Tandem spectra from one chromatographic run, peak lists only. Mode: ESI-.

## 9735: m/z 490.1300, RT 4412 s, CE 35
454.260 100

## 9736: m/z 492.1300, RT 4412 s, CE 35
454.214 45
455.337 23
456.233 100

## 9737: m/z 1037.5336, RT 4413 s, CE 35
651.716 26
703.428 13
741.468 32
849.523 31
891.309 12
905.793 16
911.586 15
937.649 47
995.341 15
1019.521 100

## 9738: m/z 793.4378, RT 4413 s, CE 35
391.414 12
423.318 27
455.371 16
463.098 14
523.670 23
593.102 13
613.558 100
627.418 13
633.567 31
749.660 14

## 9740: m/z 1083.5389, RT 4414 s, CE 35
629.432 25
714.031 27
741.473 29
765.196 30
965.185 19
968.978 21
983.547 80
1018.072 30
1021.525 20
1023.404 100

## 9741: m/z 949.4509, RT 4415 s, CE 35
609.169 100
823.756 46
838.098 52
853.602 20
868.199 25
902.769 52
911.545 83
913.753 23
930.501 31
931.809 34

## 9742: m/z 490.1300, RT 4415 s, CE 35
454.198 100

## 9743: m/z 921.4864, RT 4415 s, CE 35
457.488 5
563.519 8
583.652 17
651.553 10
679.396 5
723.458 5
741.419 55
759.538 11
795.349 5
821.540 100

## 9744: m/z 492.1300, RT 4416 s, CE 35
454.197 48
455.434 37
456.245 100

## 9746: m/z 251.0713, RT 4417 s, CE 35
180.852 14
195.156 9
207.203 100
208.182 32
209.061 19
211.154 5
222.186 48
223.108 84
224.071 15
234.043 6

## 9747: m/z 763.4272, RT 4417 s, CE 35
407.467 16
423.426 4
435.464 18
436.757 4
455.416 64
523.452 8
551.673 6
613.450 100
631.594 5

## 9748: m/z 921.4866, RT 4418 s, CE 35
563.524 11
583.434 16
651.626 9
679.584 8
741.543 49
759.528 12
795.514 10
821.520 100
879.513 8

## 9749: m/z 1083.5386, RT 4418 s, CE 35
651.670 25
741.484 40
895.539 22
921.665 31
941.667 34
959.142 44
1023.184 19
1023.969 100
1037.196 61
1064.500 31

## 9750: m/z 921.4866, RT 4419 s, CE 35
563.373 7
583.528 15
651.561 16
741.477 60
742.436 23
759.429 12
795.394 7
821.517 100
822.550 57
879.498 9

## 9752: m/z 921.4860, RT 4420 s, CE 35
583.506 21
651.629 15
741.557 57
751.599 8
759.412 11
795.537 9
821.585 100
879.486 9

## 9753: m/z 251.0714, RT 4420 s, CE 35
148.868 23
206.003 46
207.060 100
208.010 76
208.926 39
214.971 36
222.199 97
223.192 90
233.280 27
236.061 24

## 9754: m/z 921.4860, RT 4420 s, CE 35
563.531 9
583.420 24
584.526 9
651.480 17
741.476 59
742.498 28
759.430 11
795.605 9
821.497 100
822.593 47

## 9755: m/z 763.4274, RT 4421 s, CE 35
391.422 8
407.374 22
435.332 24
455.455 67
497.573 7
523.271 5
525.519 6
551.479 13
613.461 100
631.448 16

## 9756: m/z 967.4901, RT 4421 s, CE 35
717.214 48
745.443 74
787.109 30
787.765 51
841.682 49
876.788 32
885.086 100
896.687 46
909.414 84
925.546 62

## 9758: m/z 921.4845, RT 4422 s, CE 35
583.394 22
651.474 18
652.557 11
741.443 77
742.479 34
759.558 12
760.549 9
795.465 13
821.486 100
822.488 56

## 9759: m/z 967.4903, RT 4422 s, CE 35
551.596 48
647.234 100
808.906 31
904.520 77
908.706 49
909.565 52
911.332 46
923.286 54
929.586 53
931.410 33

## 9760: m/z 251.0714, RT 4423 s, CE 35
180.958 17
206.205 19
207.110 94
208.048 62
209.262 22
214.946 28
220.980 13
221.980 76
223.145 100
224.195 26

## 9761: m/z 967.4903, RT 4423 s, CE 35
581.261 30
665.300 72
745.851 26
755.335 42
812.343 40
837.022 29
871.880 54
875.890 52
908.356 94
950.517 100

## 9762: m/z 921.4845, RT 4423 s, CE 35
584.528 19
652.542 13
741.471 17
742.489 67
743.578 24
760.078 10
821.501 17
822.535 100
823.597 35
880.575 8

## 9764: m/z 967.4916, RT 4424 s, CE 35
623.458 37
805.521 100
822.219 56
823.823 36
883.455 34
891.379 36
896.443 39
904.240 43
907.392 35
909.541 44

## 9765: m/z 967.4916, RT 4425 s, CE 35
571.557 21
626.027 54
643.602 32
669.575 100
747.127 31
821.570 52
905.144 41
908.624 38
929.480 19
930.602 25

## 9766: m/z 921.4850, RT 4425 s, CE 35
583.769 12
584.533 18
652.577 14
741.713 21
742.534 59
743.515 22
760.609 14
821.789 15
822.579 100
823.651 35

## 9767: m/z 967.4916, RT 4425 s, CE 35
341.423 30
483.706 35
515.519 22
553.675 55
761.355 43
795.373 100
798.269 53
911.875 66
951.219 29
951.959 46

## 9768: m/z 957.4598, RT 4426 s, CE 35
525.425 26
541.643 45
597.655 33
776.665 27
777.527 31
796.293 100
797.357 13
801.526 24
895.505 47
911.332 19

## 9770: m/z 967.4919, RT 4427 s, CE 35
624.113 17
648.269 26
712.345 22
823.471 100
865.771 17
923.488 70
932.254 31
948.397 23

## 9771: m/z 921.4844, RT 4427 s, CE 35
584.511 13
652.541 13
741.483 8
742.470 63
743.461 20
760.433 8
796.571 8
822.488 100
823.573 35
880.556 11

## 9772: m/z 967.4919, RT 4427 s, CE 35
465.693 32
525.389 18
625.667 30
807.593 28
823.748 16
850.244 18
907.602 21
925.408 20
926.784 19
951.542 100

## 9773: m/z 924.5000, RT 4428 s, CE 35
584.479 12
585.485 14
653.546 12
742.666 26
743.522 60
744.476 20
797.552 11
822.659 30
823.564 100
824.503 36

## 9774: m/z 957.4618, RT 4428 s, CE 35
795.790 35
895.828 57
914.357 45
939.656 100

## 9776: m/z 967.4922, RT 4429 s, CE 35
507.754 19
553.431 18
643.558 34
761.476 48
841.709 22
908.770 21
909.664 44
911.443 21
923.364 41
951.377 100

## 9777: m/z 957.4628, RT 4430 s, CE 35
457.558 29
525.639 19
615.652 28
675.502 70
797.573 60
895.611 100
939.602 81

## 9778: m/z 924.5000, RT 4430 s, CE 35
584.576 11
585.469 13
653.481 11
742.591 16
743.480 48
744.536 28
822.601 14
823.546 100
824.638 32
881.652 14

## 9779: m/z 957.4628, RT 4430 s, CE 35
614.343 69
777.706 73
939.506 100
940.200 73

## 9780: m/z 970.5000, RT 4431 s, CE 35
553.301 100
625.266 39
643.608 45
657.553 59
761.401 39
762.292 28
824.586 46
909.625 29
939.686 35
951.616 49

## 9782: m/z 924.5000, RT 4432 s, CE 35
585.519 17
653.652 14
742.465 21
743.468 75
744.436 33
797.358 14
822.786 34
823.577 100
824.518 53
881.444 13

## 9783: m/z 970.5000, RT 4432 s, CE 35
359.292 28
484.521 23
485.489 74
486.350 26
553.799 100
643.481 98
908.545 43
909.447 27
951.578 83
952.546 26

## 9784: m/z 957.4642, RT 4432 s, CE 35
634.875 26
795.604 100

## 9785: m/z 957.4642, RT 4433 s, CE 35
578.440 6
779.515 100
797.642 12

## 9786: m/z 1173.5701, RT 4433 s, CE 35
582.970 56
640.402 36
921.668 13
967.395 17
1023.700 55
1115.135 100
1129.255 52

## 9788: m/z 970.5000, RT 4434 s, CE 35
486.562 29
553.779 34
626.523 46
644.519 43
796.275 65
823.516 61
824.139 26
870.391 36
951.733 100
952.512 47

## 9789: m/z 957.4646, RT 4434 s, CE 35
526.255 100
632.654 17
675.094 48
778.840 42
783.900 26
806.406 23
887.316 21
896.351 31
914.631 26

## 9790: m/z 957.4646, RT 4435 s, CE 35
417.166 22
653.762 33
713.807 70
779.598 36
794.993 23
797.372 100
816.971 42
859.305 42
905.654 88
941.549 67

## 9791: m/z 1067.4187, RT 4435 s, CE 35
583.361 12
689.313 14
733.686 67
759.349 13
879.537 43
906.181 58
967.576 100
1019.393 13
1031.445 11
1049.578 51

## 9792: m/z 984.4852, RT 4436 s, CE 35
399.336 24
759.572 100
763.758 47
778.396 37
798.327 40
885.298 44
898.252 37
925.735 62
941.165 29
958.580 37

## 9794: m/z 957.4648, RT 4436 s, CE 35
502.858 23
641.424 24
779.366 100
796.582 13
833.590 13
913.692 52
915.420 17
940.417 21
941.251 76

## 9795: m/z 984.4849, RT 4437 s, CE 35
523.030 84
803.372 100
855.534 34
884.606 54
885.475 58
923.399 25
924.510 63
940.759 35
948.626 40
952.543 37

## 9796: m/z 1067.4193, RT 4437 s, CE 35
563.366 22
723.449 28
797.745 24
859.513 27
879.635 51
907.519 40
941.286 44
967.623 100
1022.298 25
1049.660 24

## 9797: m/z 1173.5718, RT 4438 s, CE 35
921.763 77
943.390 100

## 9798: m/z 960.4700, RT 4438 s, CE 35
505.163 71
614.313 16
672.547 38
689.090 10
780.472 100
928.556 7

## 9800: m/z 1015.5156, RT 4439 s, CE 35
420.430 47
797.384 47
799.312 62
829.497 27
969.520 21
977.364 60
979.398 100

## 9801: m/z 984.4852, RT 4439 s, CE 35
379.385 46
626.328 100
678.680 33
803.837 66
839.960 38
924.309 76
925.948 64
946.192 44
946.809 52
965.712 74

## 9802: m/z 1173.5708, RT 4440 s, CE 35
943.695 100
1056.602 83

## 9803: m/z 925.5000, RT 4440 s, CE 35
584.519 13
742.565 15
743.475 14
744.496 52
745.430 20
798.388 16
821.518 35
823.653 27
824.660 100
825.588 41

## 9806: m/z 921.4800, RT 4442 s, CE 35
563.428 6
583.511 29
651.457 16
741.445 47
759.455 6
795.620 8
821.519 100
879.628 11

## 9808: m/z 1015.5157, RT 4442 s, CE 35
475.055 5
621.703 17
850.549 12
916.463 13
970.411 100
980.646 11

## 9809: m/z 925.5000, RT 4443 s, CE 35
565.554 6
585.770 6
743.432 26
744.577 33
745.646 20
821.472 100
822.442 6
824.026 12
824.651 34
825.656 52

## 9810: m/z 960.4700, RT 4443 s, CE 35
779.368 55
780.337 87
798.335 100
834.135 84
860.573 20

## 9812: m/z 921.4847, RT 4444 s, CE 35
563.354 7
583.484 18
651.549 13
697.595 6
741.459 53
759.591 4
795.557 10
821.539 100
879.163 5

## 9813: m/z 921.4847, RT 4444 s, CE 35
583.387 22
651.711 21
652.557 7
741.442 62
742.473 33
759.435 10
795.488 11
821.571 100
822.620 55
879.488 13

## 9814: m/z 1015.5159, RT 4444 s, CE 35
631.533 39
877.537 77
979.309 39
997.606 100

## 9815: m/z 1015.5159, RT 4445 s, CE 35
799.666 18
830.436 8
970.481 100
976.680 10
980.020 5

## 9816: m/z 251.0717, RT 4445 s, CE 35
149.177 12
160.921 10
188.968 22
193.231 9
207.047 92
208.030 100
209.220 24
214.876 41
222.076 78
223.131 54

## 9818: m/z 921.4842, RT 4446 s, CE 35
563.365 6
583.447 15
651.391 16
741.549 55
795.513 12
821.575 100
879.614 17

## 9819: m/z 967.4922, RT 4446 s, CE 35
581.481 14
713.722 51
863.488 45
883.422 43
907.482 95
949.645 100

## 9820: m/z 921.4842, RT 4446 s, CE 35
583.560 16
651.530 14
679.524 8
741.459 76
742.466 31
759.518 6
795.563 12
821.492 100
822.521 67
879.562 12

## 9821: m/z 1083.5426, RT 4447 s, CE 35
655.126 100
741.552 52
749.960 33
751.615 33
759.355 35
903.473 52
969.586 35
1037.392 80
1065.656 58
1070.233 72

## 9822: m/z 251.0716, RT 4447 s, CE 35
194.049 21
194.886 16
207.206 58
208.116 97
209.196 20
215.056 25
222.170 27
223.212 100
232.161 18
233.152 15

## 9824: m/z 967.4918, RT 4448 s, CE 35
405.458 42
509.486 99
581.314 16
821.727 25
845.762 54
863.699 100
893.801 54
907.731 51
925.745 94
949.589 86

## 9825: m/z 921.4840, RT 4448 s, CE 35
563.489 9
583.488 20
651.581 13
679.408 8
741.484 62
742.526 29
795.530 6
821.515 100
822.539 51
879.635 9

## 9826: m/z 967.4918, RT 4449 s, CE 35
372.363 20
406.296 20
581.626 61
649.136 18
717.422 100
763.555 31
863.696 31
907.376 22
923.715 25
949.614 60

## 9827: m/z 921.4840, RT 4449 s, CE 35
584.520 13
652.604 10
741.496 12
742.540 73
743.645 17
760.532 8
822.379 100
823.555 37
880.521 9
881.536 9

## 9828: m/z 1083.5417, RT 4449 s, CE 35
651.519 25
657.960 65
741.639 20
775.318 17
924.217 16
941.725 37
983.507 65
1023.366 100
1039.447 36
1041.693 31

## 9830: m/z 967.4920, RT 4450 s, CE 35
380.049 11
509.475 13
581.019 15
717.837 12
821.372 33
863.511 58
865.692 26
907.604 39
925.247 100
925.995 32

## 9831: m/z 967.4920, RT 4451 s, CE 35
466.822 46
704.433 48
717.501 71
759.903 46
863.361 43
907.801 80
925.538 100
949.918 59
950.664 51
951.672 46

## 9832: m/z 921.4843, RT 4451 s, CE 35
583.523 9
584.545 16
652.588 11
741.550 14
742.462 61
743.471 29
821.653 14
822.555 100
823.569 42
880.583 13

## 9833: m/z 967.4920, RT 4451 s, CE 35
465.336 12
485.447 36
553.432 49
625.372 16
643.527 36
761.504 16
823.548 34
907.507 22
923.654 12
951.496 100

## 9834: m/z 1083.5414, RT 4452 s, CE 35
583.498 12
651.290 34
679.376 100
715.283 16
895.507 50
921.392 35
969.145 73
983.632 16
984.568 46
1047.646 93

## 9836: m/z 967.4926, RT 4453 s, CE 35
509.420 34
581.247 40
641.379 42
643.459 42
721.452 63
883.488 39
923.570 100
925.747 62
926.540 51
934.491 52

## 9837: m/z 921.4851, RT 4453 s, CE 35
584.482 14
652.498 13
741.611 14
742.497 60
743.483 16
760.513 10
796.518 9
821.861 13
822.536 100
823.549 43

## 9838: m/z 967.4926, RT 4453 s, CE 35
465.401 26
485.405 22
553.467 50
581.623 9
625.347 23
643.502 41
761.400 25
823.515 42
907.423 17
951.532 100

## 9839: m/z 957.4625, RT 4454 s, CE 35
448.371 10
525.514 100
612.502 33
735.114 26
781.566 42
824.614 42
863.500 43
911.475 63
919.489 54
939.912 20

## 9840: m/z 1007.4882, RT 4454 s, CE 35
807.434 4
826.702 10
851.880 7
865.694 8
907.161 12
922.480 100
944.479 7
946.693 16
963.408 26
971.534 24

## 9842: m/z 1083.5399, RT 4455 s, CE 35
600.185 94
668.706 37
723.541 33
771.671 46
841.658 98
922.861 27
938.266 28
984.480 100
1013.136 39
1036.953 44

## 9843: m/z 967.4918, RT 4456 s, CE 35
465.418 31
485.463 20
553.426 52
625.321 26
643.535 51
761.542 32
779.569 17
823.426 29
907.242 31
951.425 100

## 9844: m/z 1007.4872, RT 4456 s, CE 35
547.342 7
866.411 5
907.384 7
921.649 12
922.621 100
944.743 12
963.704 14
965.113 5
971.648 9
987.063 18

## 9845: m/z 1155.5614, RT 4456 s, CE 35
877.475 100
1136.892 27

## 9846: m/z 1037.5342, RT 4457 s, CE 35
583.563 42
651.627 23
741.503 88
829.466 21
849.435 22
891.752 28
911.444 19
937.461 100
975.030 14
1019.533 91

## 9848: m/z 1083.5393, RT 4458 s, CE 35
438.523 20
499.155 21
785.904 27
919.055 100
957.958 33
976.129 27
980.400 24
984.714 23
1022.388 62
1048.219 49

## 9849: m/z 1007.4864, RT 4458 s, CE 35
528.643 8
711.445 11
764.384 20
827.664 12
835.230 6
866.350 11
922.283 100
945.644 8
961.371 8
963.666 33

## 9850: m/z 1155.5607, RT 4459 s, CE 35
864.775 51
969.628 29
970.367 100
974.436 26
1010.313 20
1111.964 40
1117.589 28
1139.684 29

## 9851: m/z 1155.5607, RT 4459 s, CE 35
653.473 100
702.218 72
905.916 21
936.930 13
985.924 31
1006.030 94
1092.236 29

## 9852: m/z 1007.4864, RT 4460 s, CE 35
635.695 22
678.471 23
694.409 23
862.287 43
867.687 61
923.066 68
923.669 100
962.541 51
964.648 25
965.600 28

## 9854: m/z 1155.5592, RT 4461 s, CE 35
429.265 46
589.283 27
829.713 15
855.207 100
916.280 33
975.520 18
1055.850 18
1081.664 18
1092.384 18
1110.455 37

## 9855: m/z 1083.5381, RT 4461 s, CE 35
584.832 42
733.447 71
942.790 25
944.285 25
1022.686 50
1025.405 40
1042.310 26
1048.319 23
1066.030 100
1067.038 80

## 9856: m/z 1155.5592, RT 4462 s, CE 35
815.395 18
906.288 100
1005.711 97
1021.410 21
1042.372 33
1083.007 47

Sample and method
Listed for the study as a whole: food metagenome, blank sample
Mass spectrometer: LTQ-FT (Thermo Fisher Scientific)
This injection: organism: food metagenome; food: Tofu
Study: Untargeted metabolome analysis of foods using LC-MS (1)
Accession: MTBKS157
